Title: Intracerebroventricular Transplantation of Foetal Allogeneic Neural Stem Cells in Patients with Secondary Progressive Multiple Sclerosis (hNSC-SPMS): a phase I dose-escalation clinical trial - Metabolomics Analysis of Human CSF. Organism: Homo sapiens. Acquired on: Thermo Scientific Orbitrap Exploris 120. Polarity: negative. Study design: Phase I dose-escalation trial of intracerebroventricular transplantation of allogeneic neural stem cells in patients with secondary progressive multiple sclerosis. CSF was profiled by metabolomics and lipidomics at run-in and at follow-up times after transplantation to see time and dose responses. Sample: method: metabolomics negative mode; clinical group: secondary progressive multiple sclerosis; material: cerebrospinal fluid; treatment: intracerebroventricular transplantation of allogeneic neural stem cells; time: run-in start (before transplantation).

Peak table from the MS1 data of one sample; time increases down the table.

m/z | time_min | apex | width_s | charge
156.9123 | 2.54 | 1.1e5 | 5 | -
539.3262 | 2.54 | 1.0e5 | 4 | -
351.0521 | 2.54 | 9.7e4 | 6 | -
160.0378 | 2.54 | 9.6e4 | 4 | -
298.1564 | 2.54 | 9.3e4 | 6 | -
575.0702 | 2.54 | 1.1e6 | 1 | 1
557.0596 | 2.54 | 1.0e6 | 1 | 1
567.0884 | 2.54 | 8.7e5 | 1 | 1
602.0890 | 2.54 | 4.7e5 | 1 | 1
662.0561 | 2.54 | 3.4e5 | 1 | 1
761.3284 | 2.54 | 2.1e5 | 1 | -
657.0299 | 2.54 | 1.4e5 | 1 | -
134.0473 | 2.54 | 7.6e4 | 6 | -
213.1860 | 2.55 | 9.2e5 | 1 | 1
315.0579 | 2.55 | 5.1e5 | 1 | -
543.4816 | 2.55 | 2.5e5 | 1 | 1
575.1748 | 2.55 | 2.3e5 | 1 | -
677.5494 | 2.55 | 1.1e5 | 5 | -
112.9993 | 2.55 | 7.7e4 | 3 | -
316.0572 | 2.55 | 7.3e4 | 1 | -
393.2962 | 2.55 | 7.2e4 | 1 | -
510.0597 | 2.55 | 7.0e5 | 1 | 1
650.0894 | 2.55 | 3.5e5 | 1 | -
659.0270 | 2.55 | 3.3e5 | 2 | -
652.0866 | 2.55 | 1.8e5 | 1 | 1
661.0247 | 2.55 | 1.1e5 | 2 | -
487.0342 | 2.55 | 4.7e5 | 1 | -
226.0073 | 2.55 | 2.9e5 | 2 | -
785.0538 | 2.55 | 2.8e5 | 1 | 1
227.0045 | 2.55 | 2.6e5 | 1 | -
676.1080 | 2.55 | 1.8e5 | 1 | -
553.1092 | 2.56 | 1.1e6 | 1 | -
671.0447 | 2.56 | 8.7e5 | 1 | -
725.0866 | 2.57 | 1.3e6 | 1 | 1
321.0628 | 2.57 | 5.3e5 | 1 | -
525.0766 | 2.57 | 4.5e5 | 1 | -
236.0964 | 2.57 | 3.6e5 | 2 | -
585.5286 | 2.57 | 2.5e5 | 3 | -
375.0422 | 2.57 | 2.4e5 | 6 | -
818.5916 | 2.57 | 2.1e5 | 3 | -
373.0452 | 2.57 | 1.2e6 | 2 | -
150.0092 | 2.57 | 1.1e6 | 1 | -
226.0616 | 2.57 | 9.4e5 | 1 | -
285.0653 | 2.57 | 9.1e5 | 2 | -
91.0211 | 2.57 | 8.3e5 | 2 | -
74.9900 | 2.57 | 8.0e5 | 1 | -
227.0219 | 2.57 | 7.9e5 | 2 | -
211.0464 | 2.57 | 7.6e5 | 1 | -
299.0808 | 2.57 | 6.8e5 | 1 | -
74.9908 | 2.57 | 6.4e5 | 1 | -
297.1531 | 2.57 | 6.0e5 | 38 | -
87.0088 | 2.57 | 3.9e5 | 2 | -
301.0233 | 2.57 | 3.6e5 | 2 | -
551.1483 | 2.57 | 3.2e5 | 1 | -
161.0456 | 2.57 | 2.4e5 | 19 | -
163.0401 | 2.57 | 2.3e5 | 2 | -
103.0401 | 2.57 | 2.3e5 | 3 | -
179.0350 | 2.57 | 2.1e5 | 3 | -
300.0259 | 2.58 | 5.6e5 | 2 | -
99.9257 | 2.58 | 4.2e5 | 4 | -
433.0660 | 2.58 | 3.6e5 | 2 | -
114.9493 | 2.58 | 1.9e5 | 4 | -
100.9336 | 2.58 | 1.5e5 | 4 | -
869.1657 | 2.58 | 1.3e6 | 2 | 1
180.0336 | 2.58 | 2.5e5 | 2 | -
213.1861 | 2.59 | 9.3e5 | 1 | -
931.1307 | 2.59 | 4.0e5 | 7 | -
297.2436 | 2.59 | 3.8e5 | 2 | -
896.1847 | 2.59 | 3.6e5 | 2 | 1
596.1018 | 2.59 | 3.0e5 | 1 | -
953.1233 | 2.59 | 2.0e5 | 1 | -
171.1027 | 2.59 | 1.4e5 | 2 | -
613.5599 | 2.59 | 1.3e5 | 1 | -
588.3418 | 2.59 | 1.3e5 | 1 | -
534.3544 | 2.59 | 9.5e4 | 8 | -
519.1036 | 2.60 | 2.9e5 | 2 | 1
374.0443 | 2.60 | 1.9e5 | 1 | -
367.2154 | 2.60 | 1.4e5 | 2 | -
946.1822 | 2.60 | 1.3e5 | 2 | -
677.4491 | 2.60 | 1.0e5 | 2 | -
136.8632 | 2.60 | 3.8e5 | 5 | -
929.1327 | 2.60 | 3.2e5 | 8 | 1
65.0145 | 2.60 | 3.1e5 | 2 | -
645.1305 | 2.60 | 2.3e5 | 1 | 1
720.1497 | 2.60 | 1.8e5 | 5 | -
525.2013 | 2.60 | 1.7e5 | 3 | -
147.9588 | 2.60 | 1.3e5 | 11 | -
609.1540 | 2.60 | 1.1e5 | 2 | -
956.1512 | 2.60 | 1.1e5 | 5 | -
135.8948 | 2.60 | 9.6e4 | 2 | -
669.1206 | 2.60 | 8.8e4 | 2 | -
750.1305 | 2.60 | 8.5e4 | 3 | -
426.1873 | 2.60 | 8.5e4 | 3 | -
275.0364 | 2.60 | 8.3e4 | 4 | -
179.0561 | 2.60 | 6.5e4 | 4 | -
515.0845 | 2.60 | 4.4e5 | 2 | -
721.1467 | 2.60 | 2.5e5 | 3 | 1
366.2225 | 2.60 | 2.1e5 | 2 | -
669.1751 | 2.60 | 1.8e5 | 2 | 1
403.2886 | 2.60 | 1.0e5 | 7 | -
709.0558 | 2.60 | 9.8e4 | 3 | -
248.5818 | 2.60 | 9.7e4 | 5 | -
391.2889 | 2.60 | 8.5e4 | 8 | -
557.0594 | 2.60 | 8.3e4 | 2 | -
513.0876 | 2.61 | 7.7e5 | 1 | -
537.1323 | 2.61 | 5.2e5 | 1 | 1
387.0608 | 2.61 | 3.7e5 | 1 | -
660.0276 | 2.61 | 1.9e5 | 1 | -
933.1287 | 2.61 | 1.6e5 | 5 | 1
785.0537 | 2.61 | 1.4e5 | 2 | -
955.1227 | 2.61 | 1.1e5 | 2 | -
954.1786 | 2.61 | 8.0e4 | 2 | -
820.5624 | 2.61 | 7.5e4 | 5 | -
84.9512 | 2.61 | 7.4e4 | 3 | -
306.1964 | 2.61 | 7.1e4 | 2 | -
418.3256 | 2.61 | 6.4e4 | 4 | -
573.0909 | 2.61 | 1.3e6 | 2 | 1
591.0825 | 2.61 | 1.2e6 | 2 | 1
616.1047 | 2.61 | 7.8e5 | 2 | 1
357.0138 | 2.61 | 5.8e5 | 2 | 1
674.1286 | 2.61 | 3.5e5 | 1 | 1
600.1100 | 2.61 | 3.5e5 | 2 | 1
731.0664 | 2.61 | 2.5e5 | 2 | -
659.0269 | 2.61 | 2.3e5 | 1 | -
450.0433 | 2.61 | 1.7e5 | 2 | -
723.1075 | 2.61 | 1.7e5 | 1 | -
671.0449 | 2.61 | 1.6e5 | 2 | -
786.0541 | 2.61 | 1.4e5 | 2 | -
865.0719 | 2.61 | 1.2e5 | 4 | 1
393.0160 | 2.61 | 9.4e4 | 1 | -
811.1318 | 2.61 | 9.3e4 | 4 | -
535.0983 | 2.61 | 8.9e4 | 2 | -
307.1944 | 2.61 | 8.0e4 | 2 | -
372.0646 | 2.62 | 1.0e6 | 1 | -
373.0627 | 2.62 | 8.5e5 | 1 | -
389.0765 | 2.62 | 7.2e5 | 1 | 1
167.0201 | 2.62 | 3.3e5 | 1 | -
525.0773 | 2.62 | 1.5e5 | 1 | -
277.2174 | 2.62 | 1.3e5 | 1 | -
357.0503 | 2.62 | 1.3e5 | 2 | -
672.0453 | 2.62 | 1.3e5 | 1 | -
298.0509 | 2.62 | 1.2e5 | 3 | -
93.0204 | 2.62 | 1.2e5 | 3 | -
425.0710 | 2.62 | 2.0e5 | 5 | -
157.1234 | 2.62 | 1.1e5 | 10 | -
83.0251 | 2.62 | 7.3e4 | 4 | -
894.1565 | 2.63 | 7.9e5 | 10 | -
391.0194 | 2.63 | 6.4e5 | 2 | 1
748.1347 | 2.63 | 4.9e5 | 5 | -
803.1065 | 2.63 | 4.6e5 | 6 | 1
449.0433 | 2.63 | 4.6e5 | 2 | -
595.1016 | 2.63 | 4.2e5 | 2 | 1
553.1092 | 2.63 | 3.5e5 | 2 | 1
593.0799 | 2.63 | 2.7e5 | 2 | -
752.1059 | 2.63 | 2.7e5 | 2 | -
377.0036 | 2.63 | 1.7e5 | 1 | -
731.0477 | 2.63 | 1.5e5 | 1 | 1
451.0402 | 2.63 | 1.5e5 | 2 | -
433.0119 | 2.63 | 1.1e5 | 2 | -
527.0560 | 2.63 | 8.4e4 | 1 | -
474.3880 | 2.63 | 7.8e4 | 4 | -
948.1443 | 2.63 | 7.6e4 | 2 | -
341.1965 | 2.63 | 7.4e4 | 3 | -
875.1454 | 2.63 | 6.8e4 | 2 | -
725.0872 | 2.63 | 1.4e6 | 1 | 1
789.1446 | 2.63 | 9.3e5 | 4 | 1
895.1547 | 2.63 | 7.7e5 | 6 | 1
676.1078 | 2.63 | 4.4e5 | 2 | 1
671.2678 | 2.63 | 3.4e5 | 1 | 1
681.2965 | 2.63 | 3.0e5 | 1 | -
613.0759 | 2.63 | 2.7e5 | 1 | 1
327.2330 | 2.63 | 2.7e5 | 1 | -
753.2265 | 2.63 | 2.5e5 | 1 | 1
467.1234 | 2.63 | 2.0e5 | 1 | -
698.2860 | 2.63 | 1.2e5 | 1 | -
454.2738 | 2.63 | 1.2e5 | 4 | -
451.0228 | 2.63 | 9.8e4 | 1 | -
351.0521 | 2.63 | 9.2e4 | 4 | -
582.1046 | 2.63 | 8.3e4 | 2 | -
291.2000 | 2.63 | 6.9e4 | 1 | -
893.1560 | 2.64 | 9.3e5 | 8 | -
577.0853 | 2.64 | 1.4e5 | 3 | -
537.1143 | 2.64 | 1.1e5 | 1 | -
424.0739 | 2.64 | 1.0e5 | 4 | -
135.0427 | 2.64 | 9.1e4 | 10 | -
261.9846 | 2.64 | 7.8e4 | 5 | -
786.1443 | 2.64 | 7.0e4 | 4 | -
861.0748 | 2.64 | 6.3e5 | 4 | -
805.1048 | 2.64 | 2.5e5 | 5 | 1
569.4971 | 2.64 | 2.2e5 | 1 | 1
793.1410 | 2.64 | 1.3e5 | 3 | -
535.4023 | 2.64 | 1.2e5 | 1 | -
241.0722 | 2.64 | 1.2e5 | 4 | -
316.0748 | 2.64 | 1.0e5 | 5 | -
255.0878 | 2.64 | 8.0e4 | 4 | -
862.0752 | 2.65 | 5.7e5 | 4 | 1
298.0464 | 2.65 | 4.7e5 | 2 | -
674.1286 | 2.65 | 4.5e5 | 1 | 1
299.0440 | 2.65 | 3.7e5 | 2 | -
315.0578 | 2.65 | 3.5e5 | 1 | -
749.1334 | 2.65 | 1.8e5 | 6 | -
820.1373 | 2.65 | 1.5e5 | 2 | -
819.1366 | 2.65 | 1.2e5 | 2 | -
611.1331 | 2.65 | 1.1e5 | 2 | -
807.1585 | 2.65 | 1.7e5 | 6 | -
657.1388 | 2.65 | 1.6e5 | 1 | -
315.0817 | 2.65 | 9.7e4 | 5 | -
958.1503 | 2.65 | 8.1e4 | 3 | -
509.1190 | 2.65 | 6.4e4 | 2 | -
725.0870 | 2.66 | 1.2e6 | 1 | 1
537.1322 | 2.66 | 7.6e5 | 1 | 1
221.1215 | 2.66 | 4.8e5 | 11 | -
65.0145 | 2.66 | 4.0e5 | 3 | -
729.0842 | 2.66 | 2.9e5 | 2 | 1
368.2655 | 2.66 | 2.3e5 | 3 | -
807.0456 | 2.66 | 1.5e5 | 1 | -
540.1067 | 2.66 | 1.1e5 | 1 | -
403.3248 | 2.66 | 9.2e4 | 4 | -
669.2987 | 2.66 | 7.7e4 | 2 | -
279.1636 | 2.66 | 6.9e4 | 3 | -
375.2754 | 2.66 | 5.0e5 | 2 | -
513.0877 | 2.66 | 3.9e5 | 2 | 1
752.1058 | 2.66 | 3.1e5 | 1 | 1
93.0206 | 2.66 | 1.3e5 | 5 | -
119.9329 | 2.66 | 7.3e4 | 7 | -
477.1111 | 2.67 | 2.0e5 | 1 | -
351.2307 | 2.67 | 1.5e5 | 1 | -
789.0346 | 2.67 | 3.8e5 | 1 | -
463.3276 | 2.67 | 1.0e5 | 1 | -
157.0870 | 2.67 | 9.2e4 | 4 | -
657.0477 | 2.67 | 6.5e4 | 8 | -
407.2655 | 2.68 | 6.6e5 | 1 | 1
89.0244 | 2.68 | 6.4e5 | 5 | -
659.0272 | 2.68 | 6.4e5 | 1 | 1
339.1999 | 2.68 | 5.6e5 | 12 | -
94.9807 | 2.68 | 3.8e5 | 2 | -
128.0353 | 2.68 | 2.7e5 | 1 | -
103.0401 | 2.68 | 2.5e5 | 2 | -
749.0768 | 2.68 | 2.4e5 | 2 | -
792.5761 | 2.68 | 2.3e5 | 4 | 1
408.9979 | 2.68 | 1.7e5 | 1 | -
103.0037 | 2.68 | 1.7e5 | 2 | -
663.0530 | 2.68 | 1.6e5 | 1 | -
285.0832 | 2.68 | 1.6e5 | 2 | -
156.9123 | 2.68 | 1.6e5 | 2 | -
121.0295 | 2.68 | 1.5e5 | 3 | -
160.9374 | 2.68 | 1.5e5 | 6 | -
217.8540 | 2.68 | 1.4e5 | 5 | -
377.2903 | 2.68 | 1.4e5 | 11 | -
738.0921 | 2.68 | 1.4e5 | 1 | -
391.0733 | 2.68 | 1.3e5 | 2 | -
179.0350 | 2.68 | 1.1e5 | 4 | -
505.0516 | 2.68 | 1.1e5 | 3 | -
277.0513 | 2.68 | 1.1e5 | 6 | -
281.2486 | 2.68 | 1.0e5 | 9 | -
826.1426 | 2.68 | 1.0e5 | 3 | -
825.1421 | 2.68 | 9.9e4 | 4 | -
134.0472 | 2.68 | 9.4e4 | 5 | -
481.3018 | 2.68 | 7.9e4 | 2 | -
367.2618 | 2.68 | 1.2e6 | 11 | -
731.0665 | 2.68 | 1.2e6 | 2 | 1
227.2017 | 2.68 | 1.1e6 | 2 | -
325.1844 | 2.68 | 1.1e6 | 32 | 1
374.1169 | 2.68 | 1.0e6 | 2 | 1
255.2330 | 2.68 | 9.9e5 | 2 | 1
281.0703 | 2.68 | 8.0e5 | 2 | -
521.1372 | 2.68 | 6.5e5 | 1 | 1
315.0931 | 2.68 | 6.5e5 | 2 | -
127.0013 | 2.68 | 6.2e5 | 2 | -
593.1769 | 2.68 | 5.5e5 | 1 | 1
844.6073 | 2.68 | 5.2e5 | 3 | 1
375.1139 | 2.68 | 4.6e5 | 2 | -
275.0544 | 2.68 | 4.5e5 | 1 | -
88.0040 | 2.68 | 4.3e5 | 1 | -
136.8632 | 2.68 | 4.0e5 | 9 | -
785.0540 | 2.68 | 3.7e5 | 1 | 1
101.0244 | 2.68 | 3.6e5 | 2 | -
163.0401 | 2.68 | 3.6e5 | 1 | -
445.2392 | 2.68 | 3.6e5 | 2 | -
165.0194 | 2.68 | 3.2e5 | 1 | -
112.9881 | 2.68 | 2.9e5 | 5 | -
317.0369 | 2.68 | 2.9e5 | 1 | -
172.9579 | 2.68 | 2.7e5 | 1 | -
143.9915 | 2.68 | 2.5e5 | 1 | -
465.3073 | 2.68 | 2.5e5 | 2 | -
149.0608 | 2.68 | 2.4e5 | 1 | -
161.9136 | 2.68 | 2.4e5 | 2 | -
391.1254 | 2.68 | 2.3e5 | 1 | -
469.2832 | 2.68 | 2.3e5 | 2 | -
129.0557 | 2.68 | 2.2e5 | 2 | -
581.0495 | 2.68 | 2.1e5 | 2 | -
130.9573 | 2.68 | 2.1e5 | 1 | -
240.0773 | 2.68 | 2.0e5 | 1 | -
241.2173 | 2.68 | 1.8e5 | 1 | -
527.2534 | 2.68 | 1.8e5 | 2 | -
449.0977 | 2.68 | 1.7e5 | 1 | -
323.1897 | 2.68 | 1.7e5 | 1 | -
119.9470 | 2.68 | 1.7e5 | 2 | -
309.1744 | 2.68 | 1.5e5 | 3 | -
215.0328 | 2.68 | 1.5e5 | 2 | -
392.3172 | 2.68 | 1.4e5 | 6 | -
410.9954 | 2.68 | 1.4e5 | 1 | -
171.1391 | 2.68 | 1.4e5 | 2 | -
92.9280 | 2.68 | 1.4e5 | 2 | -
418.3440 | 2.68 | 1.3e5 | 11 | -
585.5287 | 2.68 | 1.3e5 | 2 | -
173.0455 | 2.68 | 1.2e5 | 5 | -
383.1566 | 2.68 | 1.2e5 | 3 | -
112.9993 | 2.68 | 1.1e5 | 2 | -
159.0663 | 2.68 | 1.1e5 | 2 | -
71.0139 | 2.68 | 1.1e5 | 3 | -
613.5598 | 2.68 | 1.1e5 | 2 | -
187.0976 | 2.68 | 1.0e5 | 3 | -
156.0013 | 2.68 | 1.0e5 | 2 | -
89.0421 | 2.68 | 9.5e4 | 2 | -
393.2776 | 2.68 | 9.3e4 | 3 | -
283.0673 | 2.68 | 8.6e4 | 2 | -
201.9061 | 2.68 | 8.4e4 | 3 | -
583.0301 | 2.68 | 8.2e4 | 2 | -
405.3044 | 2.68 | 7.8e4 | 6 | -
940.0544 | 2.68 | 7.5e4 | 2 | -
393.2960 | 2.68 | 7.2e4 | 8 | -
269.2486 | 2.68 | 6.4e4 | 5 | -
593.3732 | 2.69 | 2.7e5 | 11 | 1
655.0692 | 2.69 | 1.6e5 | 3 | 1
282.0699 | 2.69 | 1.2e5 | 2 | -
284.2676 | 2.69 | 1.1e5 | 3 | -
433.3168 | 2.69 | 1.1e5 | 1 | -
669.1203 | 2.69 | 1.0e5 | 3 | -
214.8593 | 2.69 | 9.3e4 | 4 | -
291.2001 | 2.69 | 8.5e4 | 4 | -
135.9451 | 2.69 | 8.2e4 | 2 | -
588.3427 | 2.69 | 8.0e4 | 2 | -
431.0872 | 2.69 | 8.2e5 | 1 | 1
587.1065 | 2.69 | 2.1e5 | 1 | -
819.5948 | 2.69 | 1.5e5 | 3 | -
677.5495 | 2.69 | 1.1e5 | 8 | -
110.9758 | 2.69 | 7.4e4 | 7 | -
857.0931 | 2.69 | 1.1e6 | 3 | 1
376.2975 | 2.69 | 8.7e5 | 11 | 1
463.0589 | 2.69 | 3.8e5 | 1 | -
524.1117 | 2.69 | 3.8e5 | 1 | 1
167.0201 | 2.69 | 2.3e5 | 2 | -
449.2944 | 2.69 | 2.2e5 | 10 | -
445.0846 | 2.69 | 2.1e5 | 3 | -
589.0857 | 2.69 | 1.8e5 | 1 | -
507.0307 | 2.69 | 1.8e5 | 2 | -
884.1117 | 2.69 | 1.6e5 | 3 | 1
298.1564 | 2.69 | 1.5e5 | 8 | -
126.9359 | 2.69 | 1.2e5 | 10 | -
221.0668 | 2.69 | 6.3e4 | 4 | -
300.0257 | 2.70 | 1.2e6 | 1 | 1
372.0647 | 2.70 | 1.0e6 | 2 | 1
373.0628 | 2.70 | 9.2e5 | 1 | 1
389.0765 | 2.70 | 6.3e5 | 2 | 1
500.0896 | 2.70 | 4.8e5 | 2 | -
501.0861 | 2.70 | 2.6e5 | 2 | -
597.0810 | 2.70 | 1.9e5 | 5 | -
125.9003 | 2.70 | 1.6e5 | 9 | -
293.1793 | 2.70 | 1.4e5 | 9 | -
298.0508 | 2.70 | 1.2e5 | 2 | -
282.9951 | 2.70 | 9.8e4 | 3 | -
403.3247 | 2.70 | 8.2e4 | 4 | -
939.0519 | 2.70 | 7.4e4 | 2 | -
431.0327 | 2.70 | 2.8e5 | 3 | 1
649.0886 | 2.70 | 2.1e5 | 1 | -
340.2032 | 2.70 | 1.2e5 | 7 | -
524.0623 | 2.70 | 1.1e5 | 2 | -
651.0871 | 2.70 | 8.6e4 | 2 | -
599.0782 | 2.70 | 7.0e4 | 2 | -
717.1053 | 2.71 | 9.8e5 | 1 | 1
521.0828 | 2.71 | 8.3e5 | 2 | 1
789.0352 | 2.71 | 6.7e5 | 2 | 1
595.1017 | 2.71 | 1.6e5 | 2 | 1
241.0720 | 2.71 | 9.7e4 | 2 | -
424.0737 | 2.71 | 8.8e4 | 5 | -
524.0801 | 2.71 | 8.5e4 | 2 | -
417.3221 | 2.72 | 2.0e5 | 6 | -
84.9512 | 2.72 | 8.3e4 | 3 | -
649.1065 | 2.72 | 7.3e4 | 2 | -
138.8601 | 2.72 | 6.5e4 | 2 | -
611.1510 | 2.72 | 6.2e4 | 3 | -
351.2307 | 2.73 | 3.7e5 | 1 | -
361.2594 | 2.73 | 2.4e5 | 2 | -
522.1006 | 2.73 | 1.0e5 | 5 | -
241.2173 | 2.73 | 7.4e4 | 3 | -
279.1635 | 2.73 | 7.1e4 | 3 | -
557.4972 | 2.73 | 1.2e6 | 1 | 1
463.3277 | 2.73 | 4.5e5 | 1 | 1
323.1896 | 2.73 | 3.8e5 | 1 | -
309.2047 | 2.73 | 2.6e5 | 1 | -
701.5941 | 2.73 | 2.6e5 | 2 | 1
439.2833 | 2.73 | 2.2e5 | 1 | -
303.2329 | 2.73 | 1.7e5 | 1 | -
672.1493 | 2.73 | 1.3e5 | 5 | -
160.9373 | 2.73 | 9.2e4 | 1 | -
309.1743 | 2.73 | 9.2e4 | 3 | -
449.3119 | 2.73 | 9.1e4 | 1 | -
317.1066 | 2.73 | 8.2e4 | 3 | -
474.3876 | 2.73 | 7.7e4 | 3 | -
